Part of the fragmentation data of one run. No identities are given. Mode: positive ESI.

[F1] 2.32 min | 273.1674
strong (>30%): 198.9312 234.9514
medium (5-30%): 140.9172 174.9547 176.9509 188.9725 213.1726 216.9424 231.9309 273.1681

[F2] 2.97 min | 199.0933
strong (>30%): 158.9701 174.9813 176.9798
medium (5-30%): 78.9877 120.9518 138.9590 140.9596 156.9706 175.9747 194.9918

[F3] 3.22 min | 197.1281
strong (>30%): 138.9532 156.9626 174.9781
medium (5-30%): 84.9625 116.9760 140.9596 175.9748 176.9800 178.9552 192.9848

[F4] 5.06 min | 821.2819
strong (>30%): 84.0826 104.0516 120.0804 129.1028 159.0786 186.0904 201.1242 221.1317 243.1467 249.1276

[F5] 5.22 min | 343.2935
strong (>30%): 240.2340 241.2327
medium (5-30%): 95.0874 154.9395 160.2022 213.0450 284.2648 299.9346 313.9015 328.3858

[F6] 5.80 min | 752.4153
strong (>30%): 129.1016 130.1066 200.1039 201.1243 229.1230 231.0818 243.1447 244.0930 457.1528 542.2305

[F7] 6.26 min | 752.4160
strong (>30%): 86.0984 129.1025 201.1244 229.1189 231.0806 244.0929 286.1403 298.1040 315.1281 474.1637

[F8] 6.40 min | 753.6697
strong (>30%): 86.0979 129.1022 200.1047 201.1249 231.0809 244.0930 286.1410 298.1033 456.1529 474.1618

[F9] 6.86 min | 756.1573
strong (>30%): 199.1835 201.1228 202.1255 213.0696 229.1159 231.0786 244.0933 284.1592 298.0997 474.1658

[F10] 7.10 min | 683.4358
strong (>30%): 683.4323
medium (5-30%): 236.2209 298.9252 321.1205 388.3351 449.8186 453.2908 482.2972 536.6208 596.4520

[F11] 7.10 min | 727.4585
strong (>30%): 727.4614
medium (5-30%): 155.0657 277.1208 489.2946 491.8969 538.7762 539.4294 553.7717 641.3435 685.3417

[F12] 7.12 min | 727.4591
strong (>30%): 727.4606
medium (5-30%): 103.0400 156.1121 492.3466
weak (<5%): 388.1353 471.8415 500.3055 639.2227 649.6996 685.8412

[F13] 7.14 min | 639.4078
strong (>30%): 639.4080
medium (5-30%): 339.2184
weak (<5%): 298.1626 329.8355 383.3643 438.8333 446.9096 467.1292 467.8083 564.4420

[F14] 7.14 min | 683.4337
strong (>30%): 683.4320
medium (5-30%): 86.0949 243.1176 302.1494 374.3447 475.8270 484.8983 495.3246 574.2133 681.3195

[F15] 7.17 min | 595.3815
strong (>30%): 595.3825
medium (5-30%): 175.0916 247.2045 248.9015 271.2221 301.1393 317.1147 343.3808 384.8251 390.4180

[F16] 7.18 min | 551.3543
strong (>30%): 551.3560
medium (5-30%): 82.9623 140.0642 346.2417 349.9656 397.1876 473.0125
weak (<5%): 220.9397 461.3425 505.8387

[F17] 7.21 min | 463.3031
strong (>30%): 463.3034
medium (5-30%): 265.9442 285.8792 321.2060 329.1859 337.1635 347.1264 349.2371 358.0183 382.9827

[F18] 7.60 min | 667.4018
strong (>30%): 667.4010
medium (5-30%): 180.8943 204.0964 262.9344 288.9223 306.9313 343.2274 351.8608 443.8969 471.1506

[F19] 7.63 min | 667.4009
strong (>30%): 667.4074
medium (5-30%): 202.0340 311.9177 357.8600 407.7637 413.4557 467.3135 564.7673 664.3077 665.4201

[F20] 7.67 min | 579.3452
strong (>30%): 579.3494
medium (5-30%): 84.0831 104.0533 106.9713 129.1047 143.1226 190.0087 204.1308 301.1376 348.2824

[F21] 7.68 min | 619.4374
strong (>30%): 540.0065 558.0126 619.4353
medium (5-30%): 249.0129 254.9340 331.9563 351.9521 415.9734 475.9846 477.9864

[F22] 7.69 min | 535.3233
strong (>30%): 535.3223
medium (5-30%): 128.9534 207.0836 246.1084 279.1328 287.1711 353.9034 361.3848 409.1941 533.3913

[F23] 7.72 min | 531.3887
strong (>30%): 531.3875
medium (5-30%): 222.8999 258.0766 262.9376 271.9262 272.2082 301.2093 360.3728 456.4236 529.3185

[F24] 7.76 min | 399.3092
strong (>30%): 399.3067
medium (5-30%): 115.0743 129.1047 132.9893 146.0797 156.9675 165.0898 296.2943 308.9034 331.3824

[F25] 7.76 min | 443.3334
strong (>30%): 443.3336
medium (5-30%): 107.0515 164.9290 207.0892 210.0060 217.0648 265.9406 289.0201 337.2180 352.9765

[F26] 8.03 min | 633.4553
strong (>30%): 633.4524
medium (5-30%): 305.9015 328.2380 334.9422 340.9281 353.2795 403.1807 424.8560 489.2946 600.8685

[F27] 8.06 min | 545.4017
strong (>30%): 545.3999
medium (5-30%): 172.9936 228.0345 233.0754 240.9189 300.9154 319.2568 333.8737 340.2130 369.6634

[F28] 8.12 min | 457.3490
strong (>30%): 457.3489
medium (5-30%): 170.1420 257.8210 338.9082 342.8243 343.2183 358.2849 364.1032 390.2565 455.3137

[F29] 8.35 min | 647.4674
strong (>30%): 647.4707
medium (5-30%): 117.0663 174.9313 278.9573 294.9414 305.2484 316.1846 330.8816 339.2530 373.2292

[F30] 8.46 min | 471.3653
strong (>30%): 471.3665
medium (5-30%): 132.9850 148.0642 203.1804 224.8903 299.2005 313.2082 338.3529 401.1558 435.6682

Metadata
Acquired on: maXis
Run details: method: C18 reverse phase, positive ESI LC-MS/MS; run type: blank
